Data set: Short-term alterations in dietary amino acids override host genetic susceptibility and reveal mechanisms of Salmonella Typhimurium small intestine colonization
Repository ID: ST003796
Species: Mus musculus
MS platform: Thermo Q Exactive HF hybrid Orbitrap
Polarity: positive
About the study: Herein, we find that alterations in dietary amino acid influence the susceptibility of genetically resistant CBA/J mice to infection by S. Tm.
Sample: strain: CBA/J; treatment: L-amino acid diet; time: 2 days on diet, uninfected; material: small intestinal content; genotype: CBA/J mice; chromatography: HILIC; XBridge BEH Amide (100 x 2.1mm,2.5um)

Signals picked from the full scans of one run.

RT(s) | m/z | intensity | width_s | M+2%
769 | 282.1183 | 7.2e5 | 7 | 2
769 | 309.1655 | 1.9e6 | 8 | 1
769 | 504.1920 | 2.7e5 | 5 | -
770 | 118.0861 | 1.0e6 | 4 | -
770 | 102.1278 | 2.8e5 | 9 | -
770 | 162.0761 | 6.0e5 | 9 | -
772 | 118.0862 | 1.1e6 | 2 | -
773 | 74.0964 | 2.7e6 | 3 | -
773 | 118.0861 | 9.8e5 | 3 | -
777 | 494.8115 | 2.8e5 | 1 | -
777 | 162.0761 | 6.1e5 | 2 | -
777 | 125.9862 | 4.9e5 | 2 | -
777 | 134.0812 | 3.8e5 | 18 | -
777 | 74.0964 | 2.6e6 | 4 | -
777 | 118.0861 | 1.0e6 | 2 | -
779 | 74.0964 | 2.6e6 | 2 | -
779 | 118.0861 | 1.0e6 | 2 | -
779 | 162.0761 | 5.9e5 | 2 | -
779 | 312.1110 | 3.8e5 | 7 | -
779 | 102.1278 | 2.7e5 | 3 | -
779 | 282.1183 | 6.6e5 | 7 | 2
779 | 294.1546 | 4.6e5 | 7 | -
779 | 116.0705 | 3.7e5 | 29 | -
779 | 342.1393 | 3.5e5 | 6 | 8
780 | 328.1389 | 1.1e6 | 7 | -
780 | 125.9862 | 4.7e5 | 6 | -
781 | 74.0964 | 2.7e6 | 2 | -
781 | 118.0861 | 9.9e5 | 2 | -
782 | 162.0761 | 6.0e5 | 4 | -
782 | 74.0964 | 2.5e6 | 1 | -
785 | 74.0964 | 2.4e6 | 1 | -
785 | 125.9862 | 4.6e5 | 3 | -
785 | 134.0812 | 3.8e5 | 2 | -
788 | 74.0964 | 2.6e6 | 2 | -
788 | 118.0861 | 9.7e5 | 6 | -
788 | 125.9862 | 4.5e5 | 1 | -
788 | 74.0964 | 2.5e6 | 1 | -
789 | 342.1393 | 3.0e5 | 6 | -
790 | 74.0964 | 2.6e6 | 1 | -
790 | 134.0812 | 3.9e5 | 17 | -
